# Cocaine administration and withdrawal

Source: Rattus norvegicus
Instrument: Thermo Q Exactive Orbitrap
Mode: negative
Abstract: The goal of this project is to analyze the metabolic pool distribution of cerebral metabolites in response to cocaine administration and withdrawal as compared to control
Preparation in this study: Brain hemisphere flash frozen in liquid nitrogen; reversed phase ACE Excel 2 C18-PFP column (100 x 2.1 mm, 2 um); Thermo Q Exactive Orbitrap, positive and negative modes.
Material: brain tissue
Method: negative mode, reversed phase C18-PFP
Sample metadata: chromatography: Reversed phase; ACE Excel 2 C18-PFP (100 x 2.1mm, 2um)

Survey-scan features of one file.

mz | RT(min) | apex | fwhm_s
380.2 | 2.77 | 1.7e4 | 2
803.1 | 2.77 | 1.3e4 | 3
230.2 | 2.77 | 1.2e4 | 2
845.3 | 2.77 | 1.1e4 | 2
712.0 | 2.77 | 7.8e3 | 3
498.0 | 2.77 | 7.3e3 | 5
631.4 | 2.77 | 7.0e3 | 4
847.4 | 2.77 | 6.8e3 | 3
793.3 | 2.77 | 6.2e3 | 3
822.6 | 2.77 | 6.1e3 | 2
968.9 | 2.78 | 1.2e4 | 2
370.1 | 2.80 | 7.2e3 | 2
305.0 | 2.81 | 8.8e3 | 2
792.4 | 2.81 | 6.6e3 | 2
384.2 | 2.81 | 6.6e3 | 3
388.2 | 2.81 | 6.3e3 | 2
323.2 | 2.81 | 6.1e3 | 2
413.4 | 2.81 | 8.1e3 | 3
377.3 | 2.81 | 5.6e3 | 5
410.3 | 2.82 | 1.5e4 | 2
492.5 | 2.83 | 1.6e4 | 2
265.2 | 2.83 | 8.2e3 | 2
804.0 | 2.83 | 5.6e3 | 6
750.1 | 2.84 | 2.6e4 | 2
379.2 | 2.84 | 2.1e4 | 2
263.0 | 2.84 | 1.4e4 | 2
761.2 | 2.84 | 1.3e4 | 3
229.0 | 2.84 | 9.7e3 | 2
761.7 | 2.84 | 7.4e3 | 4
746.0 | 2.84 | 5.8e3 | 3
987.4 | 2.84 | 5.6e3 | 2
574.2 | 2.85 | 1.0e4 | 3
359.2 | 2.85 | 7.9e3 | 3
939.6 | 2.85 | 7.2e3 | 4
522.1 | 2.85 | 1.1e4 | 6
515.3 | 2.85 | 1.0e4 | 3
206.0 | 2.87 | 3.1e4 | 2
337.2 | 2.87 | 1.6e4 | 2
699.2 | 2.88 | 2.2e4 | 2
721.2 | 2.88 | 8.8e3 | 3
340.2 | 2.88 | 7.4e3 | 4
162.1 | 2.88 | 6.8e3 | 2
808.2 | 2.88 | 6.2e3 | 2
465.2 | 2.88 | 6.1e3 | 2
743.2 | 2.88 | 6.2e3 | 2
336.1 | 2.89 | 2.5e4 | 2
282.0 | 2.89 | 1.0e4 | 1
859.7 | 2.89 | 9.2e3 | 3
318.2 | 2.89 | 7.8e3 | 3
328.3 | 2.90 | 2.0e4 | 2
859.1 | 2.90 | 1.9e4 | 2
439.1 | 2.90 | 9.8e3 | 2
870.2 | 2.90 | 8.9e3 | 3
905.0 | 2.90 | 8.9e3 | 3
717.4 | 2.90 | 7.2e3 | 3
916.4 | 2.90 | 7.0e3 | 4
942.2 | 2.90 | 6.6e3 | 5
572.2 | 2.90 | 5.9e3 | 3
903.0 | 2.90 | 5.9e3 | 6
692.1 | 2.90 | 5.9e3 | 3
441.2 | 2.90 | 5.8e3 | 2
516.9 | 2.90 | 5.8e3 | 3
332.1 | 2.90 | 5.6e3 | 2
589.8 | 2.90 | 5.5e3 | 10
471.2 | 2.91 | 4.3e4 | 2
894.2 | 2.91 | 3.3e4 | 2
642.0 | 2.91 | 1.7e4 | 3
330.1 | 2.91 | 1.4e4 | 2
473.4 | 2.91 | 1.4e4 | 4
437.1 | 2.91 | 1.2e4 | 4
659.9 | 2.91 | 1.1e4 | 3
905.4 | 2.91 | 1.1e4 | 3
638.1 | 2.91 | 1.0e4 | 4
750.7 | 2.91 | 1.0e4 | 3
657.9 | 2.91 | 1.0e4 | 2
635.2 | 2.91 | 9.5e3 | 2
296.1 | 2.91 | 9.5e3 | 2
975.2 | 2.91 | 7.9e3 | 3
826.1 | 2.91 | 7.9e3 | 5
203.1 | 2.91 | 7.0e3 | 3
662.1 | 2.91 | 6.8e3 | 5
331.2 | 2.91 | 6.7e3 | 3
856.7 | 2.91 | 6.6e3 | 3
430.2 | 2.91 | 6.6e3 | 2
348.3 | 2.91 | 6.2e3 | 3
893.1 | 2.91 | 6.0e3 | 2
622.1 | 2.91 | 3.7e4 | 2
841.0 | 2.91 | 3.4e4 | 2
388.2 | 2.91 | 3.3e4 | 2
843.1 | 2.91 | 2.8e4 | 2
639.9 | 2.91 | 2.8e4 | 2
842.0 | 2.91 | 2.3e4 | 3
839.0 | 2.91 | 2.2e4 | 2
183.1 | 2.91 | 1.9e4 | 2
636.1 | 2.91 | 1.3e4 | 2
919.3 | 2.91 | 1.2e4 | 2
844.0 | 2.91 | 1.2e4 | 2
438.2 | 2.91 | 1.1e4 | 2
509.3 | 2.91 | 9.8e3 | 3
802.4 | 2.91 | 9.7e3 | 1
479.3 | 2.91 | 9.5e3 | 2
749.6 | 2.91 | 9.4e3 | 4
756.2 | 2.91 | 9.2e3 | 1
862.9 | 2.91 | 9.2e3 | 2
786.5 | 2.91 | 9.1e3 | 2
205.1 | 2.91 | 8.7e3 | 2
315.1 | 2.91 | 8.7e3 | 2
97.0 | 2.91 | 8.4e3 | 2
644.1 | 2.91 | 8.0e3 | 2
427.3 | 2.91 | 8.0e3 | 3
355.2 | 2.91 | 7.9e3 | 3
428.3 | 2.91 | 7.7e3 | 2
917.3 | 2.91 | 7.6e3 | 4
876.5 | 2.91 | 7.5e3 | 3
858.2 | 2.91 | 7.3e3 | 3
457.3 | 2.91 | 7.1e3 | 3
486.3 | 2.91 | 7.0e3 | 2
179.0 | 2.91 | 6.8e3 | 2
380.2 | 2.91 | 6.4e3 | 4
554.5 | 2.91 | 6.4e3 | 3
939.0 | 2.91 | 6.1e3 | 3
319.1 | 2.91 | 6.0e3 | 2
234.0 | 2.91 | 5.9e3 | 2
626.2 | 2.91 | 5.7e3 | 3
320.2 | 2.91 | 5.6e3 | 2
302.2 | 2.92 | 4.0e4 | 2
923.2 | 2.92 | 1.6e4 | 3
748.7 | 2.92 | 1.2e4 | 3
258.3 | 2.92 | 1.1e4 | 2
383.3 | 2.92 | 9.5e3 | 2
615.0 | 2.92 | 8.1e3 | 4
256.1 | 2.92 | 8.0e3 | 2
933.3 | 2.92 | 7.7e3 | 2
871.0 | 2.92 | 7.6e3 | 2
178.1 | 2.92 | 7.6e3 | 3
511.7 | 2.92 | 7.5e3 | 2
213.2 | 2.92 | 7.4e3 | 6
878.7 | 2.92 | 7.0e3 | 3
578.1 | 2.92 | 6.8e3 | 3
518.1 | 2.92 | 6.5e3 | 5
930.1 | 2.92 | 6.5e3 | 1
888.0 | 2.92 | 6.4e3 | 2
945.7 | 2.92 | 6.4e3 | 7
838.3 | 2.92 | 6.3e3 | 3
665.2 | 2.92 | 6.3e3 | 2
519.1 | 2.92 | 6.0e3 | 4
429.3 | 2.92 | 5.9e3 | 3
510.3 | 2.92 | 5.5e3 | 4
435.0 | 2.92 | 5.5e3 | 3
634.2 | 2.92 | 5.5e3 | 2
558.6 | 2.93 | 2.3e4 | 2
849.0 | 2.93 | 2.0e4 | 3
573.1 | 2.93 | 1.6e4 | 1
560.5 | 2.93 | 1.4e4 | 5
786.1 | 2.93 | 1.2e4 | 6
734.9 | 2.93 | 1.1e4 | 3
536.2 | 2.93 | 8.1e3 | 3
868.1 | 2.93 | 8.1e3 | 2
934.5 | 2.93 | 8.0e3 | 3
932.4 | 2.93 | 7.3e3 | 3
980.8 | 2.93 | 7.0e3 | 5
593.3 | 2.93 | 7.0e3 | 3
240.2 | 2.93 | 6.9e3 | 2
931.0 | 2.93 | 6.7e3 | 4
681.2 | 2.93 | 6.7e3 | 4
943.5 | 2.93 | 6.6e3 | 3
468.3 | 2.93 | 5.9e3 | 1
394.4 | 2.93 | 5.7e3 | 5
862.0 | 2.93 | 5.7e3 | 5
541.2 | 2.93 | 5.6e3 | 3
446.0 | 2.93 | 3.1e4 | 2
583.1 | 2.93 | 2.0e4 | 3
897.4 | 2.93 | 1.9e4 | 4
581.1 | 2.93 | 1.9e4 | 3
901.1 | 2.93 | 1.5e4 | 2
909.1 | 2.93 | 1.2e4 | 2
560.0 | 2.93 | 1.2e4 | 3
442.2 | 2.93 | 9.5e3 | 3
866.4 | 2.93 | 8.1e3 | 3
343.2 | 2.93 | 7.9e3 | 2
782.1 | 2.93 | 7.5e3 | 4
466.0 | 2.93 | 7.5e3 | 3
828.8 | 2.93 | 7.3e3 | 3
281.3 | 2.93 | 6.6e3 | 3
834.4 | 2.93 | 6.3e3 | 4
945.0 | 2.93 | 5.9e3 | 3
898.1 | 2.94 | 4.3e4 | 3
605.3 | 2.94 | 2.8e4 | 2
731.7 | 2.94 | 2.3e4 | 2
628.1 | 2.94 | 1.8e4 | 1
272.1 | 2.94 | 1.0e4 | 2
754.0 | 2.94 | 7.3e3 | 3
293.2 | 2.94 | 6.7e3 | 2
758.1 | 2.94 | 6.6e3 | 4
617.0 | 2.94 | 5.8e3 | 3
270.1 | 2.95 | 1.9e4 | 5
747.2 | 2.95 | 1.6e4 | 3
834.7 | 2.95 | 1.1e4 | 2
835.7 | 2.95 | 6.7e3 | 2
921.5 | 2.95 | 6.3e3 | 6
630.2 | 2.95 | 6.2e3 | 2
770.6 | 2.95 | 5.5e3 | 3
745.2 | 2.96 | 3.8e4 | 4
743.1 | 2.96 | 3.7e4 | 3
889.2 | 2.96 | 1.1e4 | 3
884.5 | 2.96 | 6.6e3 | 3
991.1 | 2.96 | 2.6e4 | 3
384.0 | 2.96 | 9.8e3 | 3
458.1 | 2.96 | 8.7e3 | 4
427.2 | 2.96 | 7.7e3 | 2
789.1 | 2.96 | 7.4e3 | 6
788.0 | 2.96 | 6.7e3 | 2
966.0 | 2.96 | 6.1e3 | 3
991.4 | 2.97 | 2.3e4 | 5
381.9 | 2.97 | 1.9e4 | 3
559.3 | 2.97 | 9.6e3 | 2
765.0 | 2.97 | 8.2e3 | 4
843.1 | 2.97 | 7.4e3 | 2
746.2 | 2.98 | 1.4e4 | 4
241.1 | 2.98 | 1.4e4 | 2
766.9 | 2.98 | 1.0e4 | 3
312.2 | 2.98 | 6.8e3 | 2
602.9 | 2.98 | 6.3e3 | 3
882.4 | 2.99 | 5.6e3 | 3
642.4 | 2.99 | 1.2e4 | 2
424.1 | 2.99 | 8.7e3 | 4
667.0 | 2.99 | 7.3e3 | 3
737.9 | 3.00 | 2.2e4 | 2
705.1 | 3.00 | 1.0e4 | 3
735.2 | 3.00 | 1.0e4 | 2
504.2 | 3.00 | 6.1e3 | 2
773.1 | 3.01 | 4.2e4 | 2
287.0 | 3.01 | 2.3e4 | 2
271.2 | 3.01 | 1.4e4 | 2
574.0 | 3.01 | 8.1e3 | 3
242.1 | 3.01 | 6.8e3 | 2
903.6 | 3.01 | 5.9e3 | 4
528.3 | 3.02 | 4.0e4 | 2
377.2 | 3.02 | 2.8e4 | 2
775.3 | 3.02 | 2.2e4 | 2
770.4 | 3.02 | 1.9e4 | 2
904.0 | 3.02 | 1.3e4 | 2
759.2 | 3.02 | 1.0e4 | 3
820.5 | 3.02 | 9.7e3 | 3
848.9 | 3.02 | 7.5e3 | 2
411.2 | 3.02 | 6.9e3 | 2
656.4 | 3.02 | 5.9e3 | 1
350.2 | 3.03 | 1.8e4 | 2
397.1 | 3.03 | 1.7e4 | 4
726.1 | 3.03 | 1.5e4 | 3
795.1 | 3.03 | 1.0e4 | 3
846.9 | 3.03 | 9.2e3 | 3
338.3 | 3.03 | 8.2e3 | 2
850.0 | 3.03 | 6.6e3 | 3
772.4 | 3.03 | 5.7e3 | 2
797.1 | 3.03 | 5.6e3 | 4
471.2 | 3.04 | 1.7e4 | 2
465.1 | 3.04 | 1.3e4 | 2
399.2 | 3.04 | 6.2e3 | 5
253.2 | 3.04 | 1.2e4 | 2
880.1 | 3.07 | 2.7e4 | 2
241.1 | 3.07 | 1.1e4 | 3
314.3 | 3.07 | 8.4e3 | 2
902.0 | 3.07 | 6.0e3 | 2
374.1 | 3.07 | 5.8e3 | 3
283.1 | 3.08 | 2.9e4 | 2
471.2 | 3.08 | 1.4e4 | 2
373.2 | 3.08 | 1.4e4 | 4
395.0 | 3.08 | 6.4e3 | 3
970.2 | 3.08 | 3.9e4 | 2
530.9 | 3.08 | 1.9e4 | 2
981.3 | 3.08 | 1.0e4 | 3
603.3 | 3.08 | 5.6e3 | 3
224.0 | 3.09 | 1.2e4 | 2
803.1 | 3.12 | 1.5e4 | 5
312.2 | 3.12 | 5.8e3 | 4
791.9 | 3.13 | 8.3e3 | 4
300.1 | 3.13 | 6.1e3 | 3
608.9 | 3.13 | 5.8e3 | 2
710.0 | 3.13 | 5.7e3 | 2
228.1 | 3.14 | 4.4e4 | 2
511.0 | 3.14 | 4.0e4 | 3
629.9 | 3.14 | 2.3e4 | 2
756.1 | 3.14 | 2.3e4 | 2
627.8 | 3.14 | 2.2e4 | 2
229.2 | 3.14 | 1.3e4 | 4
791.1 | 3.14 | 8.9e3 | 2
525.0 | 3.14 | 8.8e3 | 4
787.1 | 3.14 | 8.0e3 | 3
468.5 | 3.14 | 7.4e3 | 1
443.2 | 3.14 | 7.3e3 | 4
385.1 | 3.14 | 7.2e3 | 2
322.1 | 3.14 | 7.2e3 | 2
758.0 | 3.14 | 7.1e3 | 3
323.1 | 3.14 | 6.1e3 | 2
369.2 | 3.14 | 6.1e3 | 3
515.1 | 3.14 | 5.8e3 | 5
557.3 | 3.14 | 5.7e3 | 4
327.1 | 3.14 | 5.7e3 | 4
930.9 | 3.14 | 5.6e3 | 4
754.0 | 3.14 | 3.9e4 | 3
507.0 | 3.14 | 3.8e4 | 3
998.7 | 3.14 | 3.6e4 | 2
996.6 | 3.14 | 3.5e4 | 3
773.8 | 3.14 | 2.3e4 | 2
619.4 | 3.14 | 2.2e4 | 4
751.2 | 3.14 | 1.6e4 | 3
225.1 | 3.14 | 1.4e4 | 3
750.0 | 3.14 | 1.4e4 | 2
632.8 | 3.14 | 1.3e4 | 3
631.9 | 3.14 | 1.1e4 | 3
777.9 | 3.14 | 9.7e3 | 2
994.7 | 3.14 | 9.4e3 | 3
787.7 | 3.14 | 9.1e3 | 2
936.1 | 3.14 | 6.5e3 | 4
790.0 | 3.14 | 6.3e3 | 4
845.9 | 3.14 | 5.7e3 | 4
775.8 | 3.15 | 1.7e4 | 3
794.0 | 3.15 | 1.2e4 | 3
771.8 | 3.15 | 1.1e4 | 3
792.9 | 3.15 | 1.1e4 | 3
796.0 | 3.15 | 8.5e3 | 4
527.0 | 3.15 | 8.5e3 | 4
526.0 | 3.15 | 5.5e3 | 4
328.0 | 3.16 | 9.6e3 | 3
354.1 | 3.16 | 7.5e3 | 5
325.9 | 3.17 | 1.1e4 | 4
802.5 | 3.17 | 6.3e3 | 3
605.1 | 3.18 | 7.7e3 | 3
431.3 | 3.19 | 7.3e3 | 2
223.1 | 3.20 | 7.1e3 | 3
946.5 | 3.23 | 1.1e4 | 4
158.1 | 3.23 | 8.2e3 | 2
321.2 | 3.23 | 7.0e3 | 2
488.2 | 3.24 | 1.0e4 | 2
285.2 | 3.24 | 7.8e3 | 2
867.2 | 3.24 | 5.8e3 | 2
161.1 | 3.25 | 7.8e3 | 13
320.0 | 3.26 | 8.2e3 | 2
391.2 | 3.26 | 6.9e3 | 5
409.3 | 3.27 | 7.5e3 | 2
931.3 | 3.27 | 6.7e3 | 3
403.3 | 3.27 | 6.1e3 | 3
675.2 | 3.28 | 9.2e3 | 5
359.2 | 3.28 | 8.1e3 | 2
801.1 | 3.29 | 2.7e4 | 3
812.0 | 3.29 | 1.2e4 | 3
390.2 | 3.29 | 6.1e3 | 3
945.1 | 3.30 | 7.9e3 | 4
341.2 | 3.30 | 6.1e3 | 5
322.2 | 3.31 | 7.9e3 | 2
943.2 | 3.31 | 6.2e3 | 5
197.0 | 3.32 | 8.6e3 | 4
745.8 | 3.32 | 6.0e3 | 3
476.2 | 3.33 | 1.6e4 | 2
243.2 | 3.33 | 1.2e4 | 2
816.1 | 3.33 | 1.1e4 | 3
815.5 | 3.33 | 1.0e4 | 2
588.1 | 3.33 | 6.1e3 | 3
988.8 | 3.33 | 5.5e3 | 3
826.3 | 3.34 | 6.7e3 | 4
995.3 | 3.36 | 1.1e4 | 4
405.3 | 3.36 | 8.7e3 | 2
359.2 | 3.36 | 6.1e3 | 4
304.2 | 3.37 | 2.3e4 | 2
994.9 | 3.37 | 7.8e3 | 4
314.2 | 3.37 | 7.3e3 | 3
326.1 | 3.37 | 6.4e3 | 3
900.4 | 3.37 | 5.7e3 | 3
350.2 | 3.37 | 2.6e4 | 2
868.6 | 3.37 | 9.0e3 | 3
867.7 | 3.37 | 6.9e3 | 5
372.2 | 3.37 | 6.8e3 | 2
493.4 | 3.37 | 6.0e3 | 2
796.6 | 3.38 | 1.3e4 | 3
431.2 | 3.39 | 1.5e4 | 2
597.3 | 3.39 | 1.0e4 | 3
190.0 | 3.40 | 2.3e4 | 2
460.3 | 3.40 | 1.7e4 | 2
292.1 | 3.40 | 1.4e4 | 2
605.1 | 3.41 | 1.1e4 | 4
322.2 | 3.41 | 9.7e3 | 2
932.3 | 3.41 | 6.8e3 | 3
633.4 | 3.41 | 5.8e3 | 5
935.3 | 3.41 | 2.9e4 | 3
255.2 | 3.41 | 1.6e4 | 7
946.6 | 3.41 | 1.1e4 | 3
488.3 | 3.41 | 8.1e3 | 2
946.2 | 3.42 | 9.0e3 | 4
967.9 | 3.42 | 6.2e3 | 3
931.8 | 3.42 | 6.0e3 | 3
752.9 | 3.43 | 7.2e3 | 5
281.2 | 3.45 | 1.2e4 | 2
324.3 | 3.45 | 1.1e4 | 2
783.2 | 3.45 | 1.0e4 | 2
774.0 | 3.45 | 1.7e4 | 3
619.3 | 3.45 | 6.0e3 | 4
866.6 | 3.46 | 3.0e4 | 2
597.2 | 3.46 | 2.6e4 | 2
952.0 | 3.46 | 2.4e4 | 2
